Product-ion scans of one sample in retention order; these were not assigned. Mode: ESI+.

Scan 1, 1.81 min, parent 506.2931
123.0615;17
141.0396;14
167.1867;17
169.2209;16
376.2685;27
409.1900;17
425.3380;39
431.0413;16
443.2703;47
448.7921;18
461.2766;45
471.2649;19
488.1642;56
489.1068;100

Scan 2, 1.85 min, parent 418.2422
275.1862;91
277.2822;14
293.3319;17
320.9768;17
356.3623;44
359.2647;21
363.1549;26
373.2592;18
374.3259;23
375.1241;27
383.2380;14
384.1180;14
401.3425;100
402.2988;72

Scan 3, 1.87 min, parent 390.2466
139.1211;10
169.0903;14
185.2146;12
213.1263;8
243.2607;9
309.1600;9
327.1296;31
330.1791;30
345.2837;59
345.9893;9
347.1667;11
355.1413;22
372.1652;26
373.1413;100

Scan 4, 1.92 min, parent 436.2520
99.1003;22
113.1105;19
123.0982;30
229.1540;14
335.3467;15
345.3984;20
373.3503;19
375.0702;21
390.2336;26
391.3084;100
392.1132;21
401.1399;21
418.1700;54
419.2050;36

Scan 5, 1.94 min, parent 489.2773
169.2061;19
239.2818;26
271.1668;17
284.2480;34
359.3545;19
391.1207;18
391.8266;17
426.2207;36
429.2536;36
444.1109;43
444.9713;44
471.1700;74
472.3234;100
480.9391;48

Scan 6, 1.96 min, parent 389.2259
161.0538;6
163.1309;11
257.2000;6
276.8965;9
291.2006;17
326.3234;16
329.1375;15
330.6974;17
344.4032;9
345.1271;7
353.1329;11
362.1949;8
371.3031;100
372.4138;58

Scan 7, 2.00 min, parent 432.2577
141.1645;16
275.1299;45
289.2433;27
319.0230;23
320.9610;27
322.9247;19
345.1446;18
370.2879;18
375.2572;20
387.2096;19
388.2238;31
397.1171;16
415.0655;29
416.2312;100

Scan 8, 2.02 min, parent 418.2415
99.1171;20
113.1209;11
123.0851;15
138.9788;12
169.1371;9
313.2475;13
318.0063;13
327.1284;9
355.2193;26
373.2622;41
382.6629;10
383.3015;25
400.3282;47
401.2216;100

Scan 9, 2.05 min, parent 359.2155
123.1585;17
139.0709;10
149.0228;15
191.9893;14
219.2032;12
238.9520;12
243.2550;12
271.0320;19
296.3211;15
299.1106;38
313.8174;25
315.1880;27
341.2707;100
342.2862;52

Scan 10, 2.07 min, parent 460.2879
99.1274;17
155.1627;32
289.2518;29
303.0828;24
307.3053;21
321.2672;14
329.3296;16
341.1152;15
343.1758;15
398.3917;14
416.0886;54
417.1887;25
443.1516;100
444.0910;76

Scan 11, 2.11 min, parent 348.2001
137.1337;10
141.8725;10
167.0656;18
173.1540;18
245.0725;9
267.0874;13
285.1776;49
289.1030;9
303.2307;29
304.2153;18
313.1807;26
330.2545;40
331.1783;100
336.8686;11

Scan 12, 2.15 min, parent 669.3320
294.7182;8
337.3495;4
340.0545;26
365.2027;4
368.2044;4
484.4220;4
572.7409;4
581.6873;6
595.1030;4
625.5923;6
646.9275;4
648.3578;4
650.9912;13
652.3161;100

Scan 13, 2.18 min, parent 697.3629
305.2142;6
323.3423;85
340.0667;25
484.2852;4
514.9465;6
535.4559;7
567.3864;8
599.2675;5
611.4663;5
625.2305;6
639.3598;7
677.6695;6
679.0665;16
680.2612;100

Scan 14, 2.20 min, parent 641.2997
263.1629;6
267.3040;38
311.2747;5
329.1569;9
337.3154;6
339.9686;13
425.2894;5
457.2115;7
507.2581;5
511.3388;8
581.2269;6
606.6168;5
623.0693;14
624.2946;100

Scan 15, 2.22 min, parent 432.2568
113.1133;9
157.1638;7
171.0865;9
321.0577;8
323.0355;7
327.2766;8
329.2585;8
357.2247;7
369.0920;23
387.2161;24
389.0760;6
397.1784;18
414.2355;13
415.2252;100

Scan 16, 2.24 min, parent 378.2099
98.9778;12
124.0307;10
138.1786;9
156.9991;11
191.1365;9
281.2419;19
305.1272;10
317.2628;24
319.1264;17
335.1025;13
336.1453;9
343.3546;9
361.2832;100
362.3429;20

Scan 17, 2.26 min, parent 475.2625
289.1060;10
313.0294;11
344.9619;15
357.3616;19
373.2656;15
389.2476;12
394.3729;11
412.2276;21
413.3163;19
414.7694;12
419.1852;100
430.3012;14
457.0746;59
458.1212;80

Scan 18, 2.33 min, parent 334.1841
97.1067;18
113.1026;43
115.0698;12
125.1068;13
129.0848;15
140.1655;13
193.9102;14
213.1760;14
221.2317;16
271.2040;24
289.1712;37
299.2874;26
316.3128;39
317.2661;100

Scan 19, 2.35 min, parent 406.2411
97.0953;22
123.1207;21
137.1833;17
187.1243;27
219.2312;24
227.2344;17
276.1486;99
292.2047;20
343.2514;73
346.3131;17
361.3413;35
371.3896;24
388.3094;71
389.2101;100

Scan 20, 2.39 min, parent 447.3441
141.1017;86
149.1334;12
287.9298;6
289.0860;100
307.2581;27
327.0490;5
385.2560;4
402.4136;6
429.3096;17
430.2899;10
431.1996;15

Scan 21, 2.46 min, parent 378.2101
83.1175;21
97.1271;46
99.1321;62
101.0499;54
111.1283;49
115.1158;62
123.0779;56
141.0484;41
248.1991;38
315.1593;42
333.1718;35
343.2726;27
360.4358;100
361.2741;98

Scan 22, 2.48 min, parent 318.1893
99.1332;19
101.0900;7
111.0894;11
113.0917;21
123.1066;6
125.1347;9
157.1744;22
227.1363;5
241.2338;7
255.1757;17
273.1233;16
283.1522;12
300.3369;11
301.1694;100

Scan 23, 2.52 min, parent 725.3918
339.9583;34
351.3447;100
540.5328;18
565.2026;9
595.4162;15
606.4166;9
621.5985;8
627.0995;21
639.3600;11
667.4376;12
686.9675;12
696.3678;9
707.2631;46
708.2999;57

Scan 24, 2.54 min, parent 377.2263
137.1629;12
211.2012;10
219.1780;10
248.1553;12
261.0421;12
265.2903;9
278.9276;28
302.9481;13
317.1318;14
330.4002;13
335.3358;19
341.9644;23
359.2041;100
360.2683;58

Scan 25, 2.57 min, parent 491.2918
174.2096;18
230.0670;20
356.3261;21
392.8931;54
404.8794;22
407.3448;22
415.3622;19
428.3004;26
431.1599;18
440.2385;23
456.3464;40
473.0800;100
473.6815;47
474.3478;64

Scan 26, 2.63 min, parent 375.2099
169.1936;12
246.2281;12
270.3068;15
275.1606;19
284.1809;13
293.3407;17
298.2799;8
312.1981;17
313.1240;10
316.9749;12
330.3766;21
340.3044;31
357.2405;85
358.1686;100

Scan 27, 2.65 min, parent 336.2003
123.1292;24
155.0616;9
217.2403;10
246.1637;11
252.2367;16
258.0992;10
276.1718;15
278.1458;10
285.1459;13
291.1888;27
300.0518;14
301.3339;31
318.2066;100
319.1684;55

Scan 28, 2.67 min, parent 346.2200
113.0429;6
155.0419;7
203.1787;7
227.0406;6
258.1488;7
265.2181;6
267.2160;11
283.2334;13
301.1033;26
302.1007;7
310.1926;6
318.2323;6
328.2196;28
329.1436;100

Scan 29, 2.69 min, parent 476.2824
379.0524;7
403.2804;8
414.3219;9
431.1349;7
432.3387;13
433.3149;9
434.2954;8
442.1732;7
445.2424;9
459.4920;71
460.3766;100
461.2343;7
468.2003;18
469.0658;68

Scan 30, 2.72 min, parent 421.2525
291.2263;8
303.2856;6
320.2770;6
337.1557;5
375.4559;15
376.2939;28
377.1949;13
385.1717;8
386.2403;16
403.2854;100
404.1963;48
412.0860;54
412.7201;70
413.3688;16

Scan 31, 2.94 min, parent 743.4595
99.1064;6
172.1781;6
211.7862;7
262.7752;7
307.1053;14
342.1898;6
361.1526;11
363.1696;100
367.4262;6
417.2169;29
419.2307;26
515.7986;6
617.8251;6
638.0522;6

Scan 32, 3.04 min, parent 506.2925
115.0845;11
157.0728;24
169.0266;10
363.1397;11
376.3299;22
431.1290;13
450.2680;23
455.3623;17
460.4339;10
461.3275;27
471.2721;51
488.5395;79
489.3092;100
497.8688;52

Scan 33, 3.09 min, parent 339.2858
81.0995;8
95.1311;11
121.0898;12
135.1756;15
149.1275;8
247.2990;29
255.1965;10
265.2614;51
279.2491;13
283.1000;8
293.2911;17
303.2934;11
321.2220;100
322.2735;11

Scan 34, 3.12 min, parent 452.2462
97.1007;12
99.0663;21
101.0275;8
113.0415;20
115.0825;5
123.0084;11
157.1837;10
407.3854;10
416.3540;8
417.2798;13
418.3323;6
434.3283;49
435.3509;100
443.8182;42

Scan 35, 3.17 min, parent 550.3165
123.0693;23
157.0309;20
171.0650;10
215.0560;15
377.2725;14
420.3478;48
483.2994;20
497.3060;10
499.4193;15
514.5527;11
515.3354;46
532.5698;100
533.3113;92
541.9703;32

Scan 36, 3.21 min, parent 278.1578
97.0288;15
115.0890;29
125.1692;22
142.9867;26
180.2008;4
187.1783;20
201.1516;7
204.1399;28
215.1779;54
218.2316;11
235.2457;4
243.0012;94
260.1395;100
261.2668;60

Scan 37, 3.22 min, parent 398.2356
97.1286;12
98.9956;11
160.0634;10
295.1862;22
329.1684;29
352.2698;10
353.2870;29
355.2992;10
362.9953;100
366.3253;7
367.3661;8
380.2287;74
381.2371;80
390.2460;25

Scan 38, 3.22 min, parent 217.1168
96.0801;12
98.0592;74
111.0672;21
123.0797;20
138.0905;100
153.1145;8
154.1219;13
155.0688;11
156.1015;8
159.1155;7
172.0959;54
175.1107;12
189.1265;7
217.1203;95

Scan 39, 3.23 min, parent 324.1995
97.1131;5
123.0626;5
169.1651;4
264.2621;8
265.3284;6
266.3208;6
279.2477;12
288.2246;13
289.2519;21
292.2217;5
296.3701;14
306.2228;100
307.2223;50
316.1581;30

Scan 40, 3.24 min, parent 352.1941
97.1041;13
99.0165;11
101.1042;10
111.1315;7
113.0539;20
131.1110;8
222.1465;6
278.1528;10
288.9942;29
306.1896;6
316.1451;8
317.2460;8
334.2633;100
335.2139;15

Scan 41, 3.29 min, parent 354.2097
123.1360;5
179.2023;4
280.0515;6
291.2053;4
294.3618;10
296.2263;6
308.3503;10
309.2845;7
310.3147;5
318.2694;12
319.2770;6
322.3448;12
336.2560;100
337.2957;15

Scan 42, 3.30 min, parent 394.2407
98.9809;8
123.1156;8
125.0537;5
141.0602;5
157.1297;7
209.2386;11
318.2210;16
331.2811;7
358.2652;6
359.2319;10
362.2994;5
376.2525;100
377.2186;74
385.4098;4

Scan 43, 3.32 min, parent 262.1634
127.0465;5
217.1019;100
217.7586;4
227.0625;15
244.1436;9
245.1154;17

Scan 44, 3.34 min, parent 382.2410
97.0674;5
123.0918;4
140.9246;5
263.2159;7
285.2659;5
322.2713;5
327.0178;11
336.3386;6
337.2342;7
346.2960;11
347.2409;8
350.2931;10
364.2581;100
365.1865;20

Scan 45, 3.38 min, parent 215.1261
74.0936;17
97.0882;100
121.0733;15
123.0906;53
138.1347;8
155.0749;12
156.1714;10
157.1058;11
179.1758;12
180.1719;9
181.1369;16
187.1740;15
197.1402;64
198.1519;13

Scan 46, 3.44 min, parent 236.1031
97.1314;8
138.1298;14
159.0674;94
160.0780;14
173.0939;11
178.0721;4
190.2030;5
194.2497;5
201.1578;4
208.1624;8
217.1738;5
218.1328;54
219.1178;100

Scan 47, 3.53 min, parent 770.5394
236.1149;4
377.3995;5
393.2838;3
394.2837;8
395.3608;12
639.0477;4
703.5133;4
717.6379;5
735.4744;12
738.5790;5
739.8388;3
741.1605;4
752.6001;23
753.5806;100

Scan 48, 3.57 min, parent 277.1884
149.1380;17
177.1470;6
181.1340;6
189.0660;7
203.0540;22
205.1859;6
217.1418;12
219.1693;12
221.0503;14
231.1103;12
235.1174;9
249.1404;10
259.1293;100
260.0836;15

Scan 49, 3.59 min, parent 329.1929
98.9833;100
151.0718;3
174.9912;27
176.9883;12
252.9961;4
269.1265;5

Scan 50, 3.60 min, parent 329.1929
123.0661;3
169.1095;3
174.9468;10
176.9724;6
250.9887;49
252.9612;100
269.1423;6
271.1703;4
283.1684;6
293.1529;3
297.1416;7
311.2071;35
312.1663;14

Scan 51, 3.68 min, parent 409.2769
123.1262;5
174.1949;5
292.1664;9
293.2104;22
308.2563;6
309.1950;11
333.2551;6
349.4221;4
363.2712;5
373.3988;4
374.2527;5
377.3054;4
391.2977;65
392.2572;100

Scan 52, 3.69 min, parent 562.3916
171.1460;13
187.1066;100
376.2566;90
544.4880;3
545.3060;11
553.8200;4

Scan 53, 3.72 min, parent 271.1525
113.1474;33
123.1242;8
156.1363;8
169.1641;11
171.1812;19
183.0394;8
197.1046;9
211.1837;25
225.1774;18
235.1605;25
239.1476;15
243.2219;12
253.2001;100
254.2548;26

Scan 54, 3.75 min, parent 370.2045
89.0687;6
105.0821;6
133.0569;8
177.0887;18
221.0754;7
265.1578;20
286.1532;5
296.0983;4
310.1764;5
314.1238;6
338.2109;4
352.2393;28
353.1637;100
362.2205;3

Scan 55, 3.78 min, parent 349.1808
123.0460;1
193.1389;1
221.1938;1
235.1537;2
249.1270;3
261.2126;3
275.1976;2
277.1595;2
289.1659;6
291.1510;12
303.1483;3
313.1875;1
331.2024;13
349.1839;100

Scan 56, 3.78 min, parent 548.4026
171.1483;100
172.1518;67
173.1555;13
376.2573;7
377.2603;13

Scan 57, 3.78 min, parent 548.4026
171.1395;100
172.1297;77
173.1390;45
376.2648;11
377.2761;22
393.3437;3
466.2445;6
488.2903;4
530.4453;6
531.3580;37

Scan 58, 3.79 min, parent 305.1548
123.0618;2
149.1805;3
223.1444;4
231.2026;2
233.1690;3
245.1084;7
247.1475;5
259.2180;3
261.0939;3
273.1440;4
277.2206;2
287.1409;21
288.2515;3
305.1580;100

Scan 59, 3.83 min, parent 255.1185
123.0090;65
137.0485;42
138.0356;11
172.9713;8
181.0855;100
186.9982;12
191.2254;4
195.1502;21
197.1053;15
209.1429;7
219.1645;6
223.1175;6
237.1847;56
238.1622;6

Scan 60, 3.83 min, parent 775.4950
398.3296;63
399.2875;100
400.2191;59

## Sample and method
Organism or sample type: Homo sapiens
Instrument: LTQ Orbitrap Velos
Study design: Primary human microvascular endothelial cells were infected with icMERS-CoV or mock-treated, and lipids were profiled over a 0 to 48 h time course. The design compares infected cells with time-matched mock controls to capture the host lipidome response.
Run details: method: lipidomics, positive mode, HSS T3 column, LTQ Orbitrap Velos; treatment: mock infection; time: 24 h; material: primary human microvascular endothelial cells; extract: MPLEx chloroform phase (lipids)
Data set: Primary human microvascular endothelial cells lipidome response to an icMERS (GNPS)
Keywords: omics, lipidomics, MERS-CoV
MassIVE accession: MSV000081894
